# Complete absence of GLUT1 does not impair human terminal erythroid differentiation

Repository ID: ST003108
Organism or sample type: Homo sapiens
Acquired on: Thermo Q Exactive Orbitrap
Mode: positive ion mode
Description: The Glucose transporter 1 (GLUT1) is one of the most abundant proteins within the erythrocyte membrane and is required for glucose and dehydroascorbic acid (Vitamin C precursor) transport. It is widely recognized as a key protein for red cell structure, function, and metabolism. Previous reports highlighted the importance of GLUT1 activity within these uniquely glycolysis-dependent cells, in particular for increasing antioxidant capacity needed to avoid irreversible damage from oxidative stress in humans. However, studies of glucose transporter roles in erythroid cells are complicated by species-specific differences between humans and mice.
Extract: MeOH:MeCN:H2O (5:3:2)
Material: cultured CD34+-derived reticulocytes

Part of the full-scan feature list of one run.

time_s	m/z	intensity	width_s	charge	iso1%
264	132.9330	1.2e4	5	-	-
264	289.2007	1.2e4	5	-	-
264	248.9004	1.5e4	4	-	-
264	74.9383	1.1e4	4	-	-
265	177.0644	1.6e4	12	-	-
265	149.9528	1.9e4	10	-	-
265	153.9788	1.4e4	8	-	-
265	429.0881	1.2e4	2	-	-
265	163.0752	9.9e3	3	-	-
266	111.5222	1.5e4	2	-	-
266	131.9699	1.4e4	6	-	-
266	170.9731	1.0e4	9	-	-
266	140.9855	1.3e4	11	-	-
266	126.9645	1.2e4	3	-	-
267	141.9354	1.2e4	33	-	-
267	538.1628	1.1e4	9	-	-
268	87.5063	4.7e4	2	-	-
270	101.0121	1.4e4	17	-	-
270	239.2367	1.1e4	4	-	-
270	119.9753	1.1e4	6	-	-
270	195.1227	9.0e3	4	-	-
270	138.0662	9.0e3	3	-	-
271	234.9471	1.3e4	28	-	-
271	103.0870	9.7e3	9	-	-
272	120.9651	9.9e3	8	-	-
272	146.0810	9.4e3	5	-	-
274	208.9819	1.2e4	22	-	-
274	331.9154	9.6e3	6	-	-
274	166.9429	9.5e3	7	-	-
274	151.1480	9.3e3	13	-	-
275	197.1032	1.5e4	29	-	-
275	96.0562	1.2e4	23	-	-
275	429.0884	1.1e4	9	-	-
275	147.0763	1.1e4	3	-	-
275	91.0560	1.0e4	8	-	-
275	192.9793	8.3e3	9	-	-
275	429.0400	1.1e4	9	-	-
275	138.0662	1.0e4	5	-	-
275	289.2008	1.0e4	16	-	-
275	115.0392	8.9e3	6	-	-
275	269.2107	8.2e3	3	-	-
275	113.0349	7.9e3	5	-	-
276	103.0394	1.0e4	15	-	-
276	684.2019	9.7e3	7	-	-
276	145.1223	1.1e4	20	-	-
276	229.1796	8.4e3	4	-	-
277	481.9555	1.0e4	6	-	-
277	269.2834	9.0e3	11	-	-
278	743.1929	8.4e3	3	-	-
278	70.0741	8.0e3	10	-	-
279	112.0066	1.1e4	21	-	-
279	162.9671	1.1e4	9	-	-
279	131.9670	1.0e4	8	-	-
279	269.2108	9.2e3	5	-	-
279	119.0857	8.7e3	3	-	-
280	759.2212	9.7e3	7	-	-
280	119.9751	8.9e3	3	-	-
280	88.1127	1.2e4	13	-	-
280	71.0864	9.8e3	8	-	-
280	135.9255	9.0e3	5	-	-
281	74.0689	1.0e4	23	-	-
281	113.0349	8.2e3	5	-	-
282	79.9974	9.6e3	3	-	-
282	83.0498	8.0e3	3	-	-
282	182.1175	1.1e4	10	-	-
282	117.0912	1.1e4	16	-	-
282	91.0569	9.4e3	20	-	-
282	221.1534	8.8e3	12	-	-
282	122.0603	8.6e3	6	-	-
283	138.0662	9.2e3	4	-	-
283	151.0417	9.0e3	5	-	-
283	152.0705	8.6e3	11	-	-
283	97.0099	1.4e4	7	-	-
283	526.9531	1.1e4	11	-	-
283	429.0882	9.2e3	15	-	-
283	207.0319	9.2e3	8	-	-
283	324.2164	9.1e3	9	-	-
284	115.9644	1.5e5	6	-	-
284	239.2366	1.1e4	17	-	-
284	197.1535	1.1e4	15	-	-
284	163.0752	1.0e4	17	-	-
284	147.0762	1.0e4	15	-	-
284	183.1379	9.8e3	5	-	-
284	213.1484	9.5e3	5	-	-
284	172.1694	8.9e3	8	-	-
284	173.1171	8.4e3	8	-	-
284	71.5303	9.8e3	6	-	-
284	89.0716	9.1e3	15	-	-
285	132.9302	8.0e3	6	-	-
285	103.0871	1.0e4	5	-	-
285	156.9746	8.8e3	7	-	-
286	538.1629	9.7e3	10	-	-
286	226.9544	9.1e3	8	-	-
286	464.1299	9.0e3	4	-	-
287	115.9644	1.5e5	9	-	-
287	269.2107	9.0e3	9	-	-
287	313.2731	8.4e3	4	-	-
288	101.0119	1.1e4	5	-	-
288	113.0349	8.1e3	5	-	-
289	155.0702	1.0e4	8	-	-
289	128.1070	8.7e3	4	-	-
289	743.1931	1.1e4	5	-	-
289	213.1483	8.5e3	11	-	-
290	103.0394	8.9e3	4	-	-
290	88.1128	8.5e3	3	-	-
290	129.0529	8.0e3	4	-	-
290	141.0657	7.4e3	4	-	-
291	119.0817	1.1e4	8	-	-
291	281.9457	9.0e3	5	-	-
291	238.1294	1.2e4	15	-	-
291	450.0178	1.0e4	8	-	-
291	195.1219	8.6e3	4	-	-
291	630.1914	8.4e3	3	-	-
292	704.2111	1.1e4	25	-	-
292	137.0821	9.8e3	12	-	-
292	138.0662	8.6e3	7	-	-
292	508.1880	8.4e3	4	-	-
292	85.0893	8.2e3	4	-	-
292	211.1326	8.2e3	5	-	-
293	221.1534	7.2e3	3	-	-
296	195.1378	7.1e3	5	-	-
297	142.0863	7.4e3	4	-	-
298	294.8624	9.1e3	3	-	-
298	115.0393	7.3e3	3	-	-
299	182.1175	1.0e4	8	-	-
299	508.1879	9.5e3	4	-	-
299	173.1172	8.3e3	3	-	-
